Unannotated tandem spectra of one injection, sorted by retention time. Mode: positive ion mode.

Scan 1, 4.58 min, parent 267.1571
# M/Z	height
267.1570	1.000
121.1029	0.421
249.1048	0.351
155.0424	0.322
99.1180	0.310
95.0851	0.292
233.1548	0.275
85.0984	0.257
185.1129	0.257
249.0201	0.251
251.1829	0.240
123.0753	0.234
251.1388	0.222
167.1378	0.199

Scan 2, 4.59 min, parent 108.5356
# M/Z	height
98.5132	1.000
99.9868	0.419
97.0294	0.387
86.5033	0.375
100.2851	0.369
87.0051	0.331
97.1822	0.225
89.5074	0.087

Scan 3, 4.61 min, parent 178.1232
# M/Z	height
178.1247	1.000
166.0653	0.392
93.0664	0.369
91.0543	0.347
123.9589	0.330
147.9597	0.295
160.0724	0.119

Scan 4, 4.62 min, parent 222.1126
# M/Z	height
191.0255	1.000
121.0701	0.777
218.0699	0.750
204.0854	0.737
222.1160	0.698
88.0745	0.684
215.0278	0.592
150.0293	0.579
164.0783	0.579
215.9323	0.539
181.0864	0.487
163.0335	0.434
150.0683	0.079

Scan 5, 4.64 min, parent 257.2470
# M/Z	height
163.0772	1.000
239.1376	0.518
257.2484	0.349
163.1478	0.255
105.0352	0.247
183.0068	0.243
197.0786	0.243
221.1868	0.235
239.2342	0.227
78.0690	0.212
93.0723	0.173
211.0415	0.153
221.1158	0.153
230.0693	0.141

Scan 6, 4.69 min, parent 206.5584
# M/Z	height
105.0333	1.000
195.0410	0.556
167.0324	0.547
107.0832	0.521
189.1372	0.521
136.1146	0.504
197.0226	0.470
190.1199	0.436
147.0760	0.265
161.0699	0.248
195.2132	0.051

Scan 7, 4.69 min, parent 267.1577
# M/Z	height
267.1555	1.000
265.1517	0.357
209.1160	0.332
251.2049	0.332
115.1064	0.311
195.1132	0.290
223.0144	0.285
215.0190	0.270
188.0289	0.264
139.1086	0.249
135.1099	0.244
264.0750	0.197
118.9079	0.031

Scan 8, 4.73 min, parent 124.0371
# M/Z	height
124.0368	1.000
106.0669	0.461
107.0503	0.389

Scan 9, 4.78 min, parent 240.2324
# M/Z	height
163.0743	1.000
232.1153	0.440
240.2318	0.389
139.1113	0.363
185.0484	0.342
109.0652	0.311
164.0863	0.301
105.0340	0.264
157.1188	0.249
149.0573	0.244
223.1218	0.228
182.9963	0.218
221.1871	0.218
205.1264	0.207

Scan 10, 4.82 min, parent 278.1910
# M/Z	height
278.1939	1.000
205.1093	0.651
105.0688	0.520
218.1071	0.515
233.1354	0.500
191.0845	0.414
105.0871	0.384
117.0713	0.338
202.0857	0.338
140.0341	0.328
104.0464	0.318
123.1151	0.318
195.0497	0.313
192.0911	0.298

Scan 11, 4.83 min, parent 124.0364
# M/Z	height
110.0346	1.000
108.9136	0.819
124.0364	0.694
107.0895	0.667

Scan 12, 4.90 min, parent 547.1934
# M/Z	height
337.1049	1.000
338.1076	0.324
233.0805	0.209
339.1115	0.072
338.1477	0.048
283.1060	0.043
431.1384	0.041
234.0870	0.040
275.1095	0.039
341.3120	0.039
425.2810	0.038
407.0623	0.035
373.0911	0.031
367.1445	0.031

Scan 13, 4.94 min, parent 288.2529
# M/Z	height
88.0764	1.000
227.2037	0.844
288.2509	0.816
175.1494	0.688
129.0180	0.633
215.0892	0.587
95.0871	0.542
153.0909	0.523
221.1159	0.514
99.0805	0.504
106.0879	0.495
162.0655	0.495
246.0399	0.486
107.9634	0.431

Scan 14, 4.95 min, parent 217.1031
# M/Z	height
217.1020	1.000
105.0323	0.827
91.0563	0.414
165.0934	0.391
178.1295	0.338
201.1232	0.271
105.0708	0.226
209.1917	0.045

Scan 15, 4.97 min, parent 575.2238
# M/Z	height
365.1363	1.000
261.1130	0.614
337.1047	0.611
366.1435	0.500
262.1132	0.425
368.2117	0.225
548.1129	0.201
355.1473	0.195
199.9942	0.192
259.1015	0.192
327.0536	0.192
552.2798	0.189
412.2240	0.180
233.0820	0.171

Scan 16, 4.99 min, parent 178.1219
# M/Z	height
178.1247	1.000
127.0073	0.552
162.0957	0.536
119.0482	0.512
160.0875	0.464
149.0261	0.448
144.9981	0.280
120.0573	0.272

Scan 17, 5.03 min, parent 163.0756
# M/Z	height
163.0747	1.000
105.0317	0.423
140.0176	0.280
119.9965	0.229
111.0462	0.198
120.0793	0.140
143.9971	0.106

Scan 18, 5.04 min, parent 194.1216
# M/Z	height
95.0716	1.000
133.0822	0.983
167.0660	0.742
107.9738	0.597
89.0586	0.580
97.9894	0.500
185.2213	0.097

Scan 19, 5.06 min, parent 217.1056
# M/Z	height
105.0300	1.000
195.0533	0.733
171.8739	0.638
111.1152	0.500
81.0691	0.491
155.1093	0.483
187.1062	0.466
204.0628	0.448
160.9968	0.422
199.1406	0.414
183.1051	0.405
189.0144	0.388
188.0918	0.379
162.9930	0.267

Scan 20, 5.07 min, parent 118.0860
# M/Z	height
118.0847	1.000
107.5156	0.208
97.4293	0.159
108.0398	0.154
79.2980	0.140
97.5333	0.133
104.3527	0.104
92.5724	0.090
99.1715	0.040

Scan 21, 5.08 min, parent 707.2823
# M/Z	height
365.1359	1.000
366.1426	0.296
337.1073	0.213
345.3156	0.183
164.9172	0.175
241.1103	0.163
205.0806	0.158
525.0136	0.158
585.0087	0.158
171.1397	0.155
97.1000	0.152
270.8728	0.152
686.0075	0.152
233.0791	0.150

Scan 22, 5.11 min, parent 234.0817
# M/Z	height
234.0813	1.000
182.0882	0.323
216.1310	0.323
105.0299	0.274
124.0851	0.237
217.1023	0.220
216.9617	0.215
125.0569	0.183
132.9742	0.183
173.1112	0.183
192.9369	0.183
151.9737	0.091

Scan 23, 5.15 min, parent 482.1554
# M/Z	height
337.1048	1.000
338.1052	0.685
173.1503	0.525
175.1597	0.444
202.1079	0.432
245.0645	0.432
168.0409	0.401
140.0667	0.389
231.1768	0.383
283.1525	0.376
234.0813	0.327
341.2124	0.327
141.0967	0.315
267.1687	0.315

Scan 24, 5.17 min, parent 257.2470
# M/Z	height
110.9790	1.000
117.0898	0.873
152.1502	0.873
164.0782	0.859
165.0882	0.859
223.1273	0.859
191.1711	0.803
241.1410	0.761
105.0320	0.747
90.9727	0.732
105.0483	0.732
163.0715	0.718
239.1544	0.704
179.0325	0.676

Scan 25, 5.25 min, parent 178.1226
# M/Z	height
178.1243	1.000
132.9492	0.412
119.0685	0.370
149.0669	0.352
125.9657	0.303
169.9924	0.260
150.0004	0.255
119.0490	0.236
135.1078	0.139
83.1060	0.036
95.8835	0.036

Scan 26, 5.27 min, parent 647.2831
# M/Z	height
337.1052	1.000
437.1945	0.889
438.1976	0.343
335.9278	0.051
315.1344	0.047
149.0632	0.045
417.0774	0.043
231.1409	0.042
201.9246	0.041
335.1902	0.040
122.9188	0.039
329.0628	0.038
425.7978	0.038
437.2896	0.038

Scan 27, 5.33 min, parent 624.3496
# M/Z	height
337.1038	1.000
338.1082	0.224
622.0384	0.123
310.2270	0.114
365.1308	0.114
339.0988	0.104
283.1561	0.080
190.0542	0.073
337.1713	0.070
184.9750	0.069
284.6901	0.069
360.0451	0.064
311.2556	0.060
497.9699	0.058

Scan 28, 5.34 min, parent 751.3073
# M/Z	height
437.1938	1.000
438.1969	0.394
310.2289	0.126
128.9525	0.113
440.1913	0.113
163.0767	0.109
687.2259	0.108
453.5408	0.104
638.0052	0.104
337.1013	0.100
335.1774	0.097
432.1583	0.093
179.1070	0.091
675.8043	0.091

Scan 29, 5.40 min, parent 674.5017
# M/Z	height
365.1351	1.000
337.1057	0.753
163.0748	0.657
674.5059	0.618
117.0917	0.506
657.4824	0.466
343.1505	0.371
360.1736	0.311
149.0635	0.255
233.1780	0.235
176.8715	0.231
337.1603	0.223
472.9294	0.223
614.3201	0.219

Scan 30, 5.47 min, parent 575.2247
# M/Z	height
365.1358	1.000
337.1055	0.592
261.1113	0.226
338.1106	0.179
133.0729	0.154
355.3011	0.151
363.0161	0.147
481.3528	0.147
74.9584	0.145
506.3490	0.145
258.2704	0.142
337.1498	0.135
366.1351	0.135
366.1893	0.135

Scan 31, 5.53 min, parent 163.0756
# M/Z	height
105.0331	1.000
163.0730	0.537
140.9859	0.209

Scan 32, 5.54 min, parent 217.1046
# M/Z	height
217.1033	1.000
195.0508	0.360
174.1039	0.344
176.0793	0.317
105.0361	0.301
204.0628	0.301
197.0120	0.296
215.0133	0.285
181.0865	0.280
168.9313	0.274
106.0347	0.253
106.0490	0.188
157.0837	0.167

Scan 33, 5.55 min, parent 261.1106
# M/Z	height
99.0805	1.000
227.1659	0.954
125.0925	0.833
248.9041	0.757
221.1808	0.727
171.1735	0.712
203.0248	0.697
165.1624	0.666
201.9499	0.666
234.1546	0.606
221.2429	0.515

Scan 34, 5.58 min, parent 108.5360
# M/Z	height
98.5105	1.000
105.5174	0.250
97.2586	0.055
86.7031	0.023

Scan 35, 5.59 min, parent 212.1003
# M/Z	height
149.0591	1.000
105.0325	0.430
106.0613	0.141
195.1152	0.137
121.0985	0.128
101.0590	0.116
103.0228	0.110
185.0832	0.097
150.0669	0.092
86.0915	0.078
212.1025	0.072
154.9385	0.069
152.0399	0.067
150.1682	0.042

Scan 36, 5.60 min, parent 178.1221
# M/Z	height
178.1258	1.000
146.9628	0.406
136.0706	0.372
147.0424	0.372
161.0675	0.361
119.0489	0.333
160.9767	0.289
96.1347	0.156

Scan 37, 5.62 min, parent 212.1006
# M/Z	height
149.0600	1.000
105.0341	0.251
195.1221	0.251
123.1195	0.138
150.0644	0.134
106.0368	0.125
96.1270	0.117
107.0874	0.117
100.8733	0.115
193.0835	0.115
193.1553	0.107
165.1241	0.105
212.0998	0.103
169.0864	0.093

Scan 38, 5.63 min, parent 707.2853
# M/Z	height
365.1343	1.000
337.0971	0.265
366.1402	0.244
272.8328	0.163
160.9918	0.160
395.2185	0.152
612.9561	0.150
367.1426	0.147
138.1842	0.144
396.0725	0.144
115.0362	0.139
164.0836	0.139
357.9965	0.139
522.1619	0.131

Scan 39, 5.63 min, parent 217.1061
# M/Z	height
217.1051	1.000
105.0280	0.369
187.1144	0.364
173.1270	0.358
183.1019	0.352
194.9469	0.352
195.0495	0.352
114.0936	0.347
106.0347	0.335
215.0221	0.312
123.0864	0.307
165.0883	0.256
160.9943	0.244
201.1203	0.233

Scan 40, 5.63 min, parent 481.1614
# M/Z	height
337.1058	1.000
338.1080	0.326
272.1175	0.204
169.1148	0.139
337.1421	0.131
233.0336	0.129
349.0937	0.129
290.9866	0.114
167.0788	0.112
174.1538	0.112
387.1824	0.102
365.1288	0.097
465.3775	0.097
284.9386	0.090

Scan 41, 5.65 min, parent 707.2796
# M/Z	height
365.1348	1.000
366.1356	0.649
337.1068	0.288
109.0651	0.206
550.0420	0.203
367.1412	0.196
407.0668	0.196
604.9611	0.193
236.9739	0.177
659.2328	0.174
391.2298	0.171
139.0761	0.152
361.0573	0.152
325.1624	0.149

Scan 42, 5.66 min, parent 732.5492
# M/Z	height
175.1329	1.000
732.5411	0.739
233.0915	0.636
393.2376	0.636
366.1402	0.625
213.0187	0.614
337.1132	0.602
275.1659	0.591
730.5034	0.591
479.2057	0.568
589.0646	0.568
716.5110	0.557
395.7367	0.545
400.1621	0.545

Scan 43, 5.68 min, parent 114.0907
# M/Z	height
114.0901	1.000
95.0484	0.250

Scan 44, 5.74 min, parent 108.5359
# M/Z	height
98.5119	1.000
96.0081	0.313
104.3528	0.313
108.5343	0.249

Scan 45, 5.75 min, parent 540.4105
# M/Z	height
540.4180	1.000
338.1105	0.582
199.1688	0.527
325.1299	0.507
337.1038	0.500
365.1457	0.500
429.1186	0.431
200.1828	0.418
339.1306	0.418
525.4057	0.418
88.0466	0.411
523.0936	0.411
308.2961	0.384
115.0767	0.377

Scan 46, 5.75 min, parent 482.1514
# M/Z	height
337.1068	1.000
203.0561	0.493
167.0487	0.457
338.1175	0.457
391.1745	0.450
465.3648	0.450
339.9658	0.414
233.0822	0.371
257.9352	0.350
261.1054	0.350
413.1773	0.350
467.3351	0.350
328.8971	0.336
164.9173	0.329

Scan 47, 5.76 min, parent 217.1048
# M/Z	height
217.1056	1.000
204.0570	0.470
101.0630	0.436
160.9892	0.403
80.9438	0.356
105.0360	0.335
174.9784	0.302
181.1212	0.302
215.0220	0.289
97.0627	0.262
173.0040	0.040
211.8855	0.040

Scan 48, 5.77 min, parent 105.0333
# M/Z	height
105.0323	1.000
88.0223	0.474
81.1406	0.259

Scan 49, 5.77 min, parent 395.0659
# M/Z	height
337.1083	1.000
377.3279	0.276
340.1157	0.258
372.2448	0.246
197.7684	0.224
167.0607	0.213
338.1222	0.202
268.9654	0.198
379.3080	0.190
215.1648	0.172
360.6678	0.164
361.0373	0.164
150.0269	0.157
360.7244	0.157

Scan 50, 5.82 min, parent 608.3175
# M/Z	height
337.1025	1.000
338.1046	0.371
226.9502	0.143
296.1942	0.143
340.1158	0.141
317.1930	0.135
316.1813	0.123
318.1956	0.107
339.2366	0.103
339.2036	0.101
293.1335	0.097
297.1426	0.097
573.2125	0.095
303.2177	0.091

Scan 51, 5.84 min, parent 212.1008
# M/Z	height
149.0608	1.000
105.0299	0.212
140.9954	0.159
150.0611	0.151
109.1024	0.135
171.1033	0.130
152.0007	0.120
98.0582	0.113
106.0367	0.113
152.0252	0.108
151.0245	0.096
95.0832	0.089
195.1272	0.084
154.1132	0.077

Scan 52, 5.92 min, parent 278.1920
# M/Z	height
278.1893	1.000
178.0764	0.337
179.0885	0.337
221.1189	0.331
150.0246	0.320
205.1063	0.302
235.1717	0.296
231.0382	0.290
237.0716	0.290
251.0697	0.290
233.1300	0.284
243.1518	0.284
250.1540	0.284
261.0732	0.278

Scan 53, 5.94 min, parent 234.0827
# M/Z	height
195.0024	1.000
179.1042	0.943
99.9888	0.871
176.0371	0.843
234.0820	0.814
108.8866	0.728
154.9633	0.671
140.0058	0.629
203.2402	0.614
139.0759	0.600
216.8624	0.571
216.0377	0.486
181.9784	0.086

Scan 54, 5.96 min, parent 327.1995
# M/Z	height
231.2335	1.000
284.8715	0.903
181.1400	0.875
200.0393	0.861
304.0284	0.833
193.1608	0.806
204.1083	0.778
267.1171	0.722
327.2012	0.681
125.0392	0.667
199.0425	0.667
247.0918	0.653
107.0874	0.625
195.1717	0.569

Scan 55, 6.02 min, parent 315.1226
# M/Z	height
149.0598	1.000
150.0628	0.131
105.0343	0.110
106.0846	0.067
150.0925	0.031
168.0357	0.026
218.0815	0.024
81.9735	0.024
121.1137	0.023
232.9391	0.023
82.1013	0.021
88.0753	0.021
313.2012	0.020
313.2438	0.020

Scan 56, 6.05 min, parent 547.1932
# M/Z	height
337.1042	1.000
338.1068	0.233
233.0785	0.208
339.1165	0.116
234.0809	0.085
303.8512	0.068
302.1212	0.059
336.9628	0.057
484.2217	0.055
291.0947	0.050
340.1155	0.048
545.3595	0.048
407.0378	0.045
337.0248	0.044

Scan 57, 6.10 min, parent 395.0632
# M/Z	height
337.1056	1.000
250.1160	0.421
225.1091	0.396
237.0713	0.396
267.1623	0.366
338.1024	0.366
189.1126	0.360
349.1898	0.360
201.1624	0.342
255.1236	0.323
159.0780	0.293
195.1243	0.287
393.2131	0.287
355.1771	0.281

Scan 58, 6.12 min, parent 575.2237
# M/Z	height
337.1064	1.000
365.1354	0.950
233.0810	0.470
261.1132	0.310
398.9417	0.245
233.1094	0.229
344.9499	0.229
242.8170	0.213
573.4600	0.204
445.2816	0.194
366.1412	0.191
365.1970	0.179
339.1121	0.176
155.1489	0.172

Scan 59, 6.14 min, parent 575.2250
# M/Z	height
365.1370	1.000
337.1026	0.832
366.1386	0.383
338.0999	0.329
337.1367	0.286
261.1092	0.220
79.9045	0.206
476.0425	0.183
409.0017	0.177
399.0411	0.169
233.0800	0.166
198.7873	0.160
339.1206	0.157
263.1218	0.154

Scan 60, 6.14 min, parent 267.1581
# M/Z	height
163.0844	1.000
223.0591	0.916
198.1013	0.881
251.1956	0.881
251.1705	0.865
125.1014	0.796
165.0909	0.780
209.0826	0.780
195.1356	0.763
242.9844	0.712
141.0945	0.593
143.0897	0.576
216.1253	0.424
209.2492	0.288

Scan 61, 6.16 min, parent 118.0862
# M/Z	height
118.0868	1.000
102.0486	0.057

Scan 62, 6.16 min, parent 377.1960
# M/Z	height
297.2422	1.000
149.0595	0.557
233.0809	0.542
99.0785	0.385
298.2507	0.354
91.9538	0.328
377.1972	0.302
223.1482	0.271
281.1996	0.271
234.0786	0.224
375.2483	0.214
150.0611	0.198
200.1236	0.188
337.1089	0.188

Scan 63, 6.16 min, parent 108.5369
# M/Z	height
98.5133	1.000
89.5075	0.679
106.5470	0.385

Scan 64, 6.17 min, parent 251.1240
# M/Z	height
251.1248	1.000
99.0805	0.518
151.9812	0.518
206.0525	0.482
134.9022	0.456
137.0974	0.430
101.0611	0.404
183.1736	0.377
233.1489	0.307
162.0756	0.053
218.7487	0.053

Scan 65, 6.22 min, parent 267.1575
# M/Z	height
225.1568	1.000
267.1570	0.986
85.0654	0.972
215.0160	0.746
136.0589	0.704
233.2245	0.662
149.1322	0.620
189.1262	0.620
220.1000	0.606
177.1226	0.450

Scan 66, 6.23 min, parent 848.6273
# M/Z	height
807.9972	1.000
337.1089	0.954
283.0190	0.826
272.1205	0.814
193.1247	0.779
139.0969	0.756
382.7281	0.756
233.0910	0.744
831.6124	0.721
352.9143	0.698
681.3915	0.686
431.9558	0.651
169.0836	0.640
175.1347	0.628

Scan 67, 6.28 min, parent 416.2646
# M/Z	height
319.2829	1.000
152.1133	0.481
151.0936	0.437
210.1269	0.424
309.2108	0.399
179.0005	0.367
361.0490	0.367
399.2551	0.361
336.3127	0.348
345.1601	0.335
355.0085	0.297
317.1006	0.285
233.0758	0.279
207.9140	0.272

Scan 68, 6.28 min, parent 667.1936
# M/Z	height
353.0800	1.000
79.0556	0.550
242.1575	0.450
127.0408	0.443
338.1042	0.427
365.1359	0.420
164.9247	0.397
403.1690	0.397
365.2613	0.374
355.0984	0.359
485.2459	0.359
371.0088	0.351
555.0872	0.344
622.2623	0.344

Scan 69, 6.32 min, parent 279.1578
# M/Z	height
149.0224	1.000
150.0245	0.352
205.0858	0.328
247.1415	0.239
261.1843	0.225
117.0704	0.218
174.0881	0.218
121.0273	0.208
109.0670	0.205
161.1304	0.198
233.1269	0.191
223.1005	0.188
98.9617	0.184
223.1653	0.181

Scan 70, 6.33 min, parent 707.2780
# M/Z	height
365.1334	1.000
366.1400	0.242
389.0578	0.224
215.0219	0.200
395.2853	0.197
367.1633	0.170
367.2129	0.170
337.1044	0.167
396.1236	0.161
563.7853	0.158
145.0819	0.152
650.2390	0.152
326.9241	0.149
367.0834	0.146

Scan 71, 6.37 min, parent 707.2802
# M/Z	height
365.1339	1.000
366.1360	0.616
337.1007	0.384
395.0637	0.369
446.8596	0.310
338.1277	0.271
96.9197	0.263
417.3121	0.235
389.1987	0.224
705.4739	0.224
365.2003	0.220
585.3060	0.220
677.2358	0.216
325.9434	0.208

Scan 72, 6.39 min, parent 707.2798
# M/Z	height
365.1360	1.000
366.1415	0.210
337.0999	0.184
149.1347	0.109
192.0434	0.107
524.1711	0.103
83.0498	0.099
367.1537	0.099
365.1716	0.098
98.9183	0.095
454.3032	0.090
678.9138	0.090
338.1025	0.088
401.3194	0.087

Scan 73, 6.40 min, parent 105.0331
# M/Z	height
105.0346	1.000
104.0402	0.216

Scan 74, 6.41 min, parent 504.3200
# M/Z	height
424.3595	1.000
407.3342	0.479
502.3224	0.341
128.0467	0.318
424.4124	0.318
260.9800	0.290
407.2950	0.286
353.0602	0.281
447.0157	0.281
190.0461	0.272
240.1482	0.272
426.9470	0.253
420.8694	0.249
133.0865	0.240

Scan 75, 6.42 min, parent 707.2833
# M/Z	height
365.1362	1.000
338.1063	0.200
337.1034	0.146
290.6883	0.135
366.1407	0.130
331.2298	0.126
557.3428	0.125
349.2384	0.123
310.2115	0.116
282.9522	0.114
633.3447	0.111
560.8726	0.107
94.0760	0.100
367.1446	0.091

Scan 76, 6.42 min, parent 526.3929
# M/Z	height
337.1063	1.000
227.2044	0.638
526.3900	0.558
210.0839	0.522
277.1740	0.478
513.9861	0.427
202.0488	0.406
242.2815	0.406
310.9087	0.384
228.2081	0.377
481.2089	0.377
149.0620	0.362
442.8480	0.348
256.2394	0.341

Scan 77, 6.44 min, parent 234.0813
# M/Z	height
234.0799	1.000
218.0348	0.916
125.0319	0.795
176.0318	0.795
101.0650	0.711
184.2377	0.687
157.1036	0.638
135.0776	0.566
180.1327	0.542
208.0059	0.530
141.0001	0.518
178.1135	0.518
218.1023	0.421
156.8620	0.072

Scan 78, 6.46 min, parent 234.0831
# M/Z	height
190.0818	1.000
98.0681	0.922
218.1259	0.703
155.0797	0.469
91.1094	0.266
151.8514	0.094
163.9385	0.094
199.7751	0.094

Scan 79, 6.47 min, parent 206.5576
# M/Z	height
166.0962	1.000
131.0240	0.895
148.0856	0.842
160.9919	0.807
165.1088	0.649

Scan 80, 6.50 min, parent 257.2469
# M/Z	height
257.2463	1.000
156.1781	0.551
220.0117	0.508
216.9823	0.466
163.0742	0.407
239.1296	0.381
217.1814	0.313
200.1039	0.297
223.0976	0.288
240.1543	0.288
217.9027	0.136

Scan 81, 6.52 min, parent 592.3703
# M/Z	height
512.4202	1.000
513.4192	0.782
495.3921	0.693
205.1231	0.589
269.2229	0.468
169.1954	0.452
109.0981	0.444
192.0433	0.444
213.1140	0.444
409.0536	0.436
574.3835	0.436
338.1085	0.427
302.3217	0.403
415.0010	0.403

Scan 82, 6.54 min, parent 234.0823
# M/Z	height
234.0797	1.000
117.0683	0.437
125.0835	0.351
175.0862	0.316
217.1960	0.305
193.2214	0.034

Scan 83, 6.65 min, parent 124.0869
# M/Z	height
124.0871	1.000
80.8973	0.106

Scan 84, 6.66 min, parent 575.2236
# M/Z	height
365.1346	1.000
366.1317	0.673
337.1033	0.574
337.1628	0.376
202.0911	0.332
261.1095	0.332
400.1137	0.307
281.0228	0.292
314.0005	0.292
115.0723	0.287
142.9374	0.287
263.0101	0.287
551.8795	0.287
339.1193	0.272

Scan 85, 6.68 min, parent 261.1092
# M/Z	height
261.1111	1.000
180.0126	0.571
244.1476	0.555
120.0857	0.513
220.0440	0.479
164.9937	0.403
200.9990	0.386
169.1199	0.328
203.1380	0.302
204.0399	0.277
243.1361	0.177

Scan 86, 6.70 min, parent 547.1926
# M/Z	height
337.1070	1.000
338.1051	0.429
233.0760	0.241
365.1322	0.145
337.1426	0.099
472.2548	0.094
225.2583	0.089
193.0087	0.086
323.8869	0.081
164.9299	0.080
163.0741	0.077
295.7939	0.077
235.1197	0.076
82.8723	0.074

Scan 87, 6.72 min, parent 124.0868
# M/Z	height
124.0872	1.000
91.0278	0.209
100.0325	0.145
109.0525	0.100
101.8840	0.018

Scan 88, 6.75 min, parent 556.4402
# M/Z	height
556.4443	1.000
337.0985	0.972
242.2873	0.722
539.4114	0.676
133.0857	0.593
524.2533	0.574
283.0526	0.546
353.2844	0.509
194.0126	0.491
365.1455	0.491
219.0693	0.481
257.0898	0.463
426.0931	0.463
240.0287	0.454

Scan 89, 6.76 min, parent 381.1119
# M/Z	height
363.3144	1.000
364.3133	0.774
341.2178	0.374
208.0748	0.297
115.0724	0.282
89.0586	0.272
312.0559	0.272
195.1189	0.261
295.1552	0.256
187.8383	0.236
259.0376	0.226
237.1114	0.210
257.2428	0.210
341.3268	0.205

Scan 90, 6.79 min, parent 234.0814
# M/Z	height
216.0902	1.000
234.0842	0.895
206.0240	0.710
135.0523	0.697
207.1268	0.684
162.0579	0.566
163.1580	0.079
169.1484	0.079

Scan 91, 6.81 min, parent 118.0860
# M/Z	height
118.0863	1.000
86.5773	0.117
100.1140	0.117
96.5132	0.113
112.1064	0.010

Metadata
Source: Homo sapiens
Mass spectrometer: maXis
Preparation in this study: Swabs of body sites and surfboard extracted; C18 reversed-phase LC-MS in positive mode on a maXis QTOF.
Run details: method: C18 reversed phase, positive mode, maXis
Study: Surferbiome Ireland
Repository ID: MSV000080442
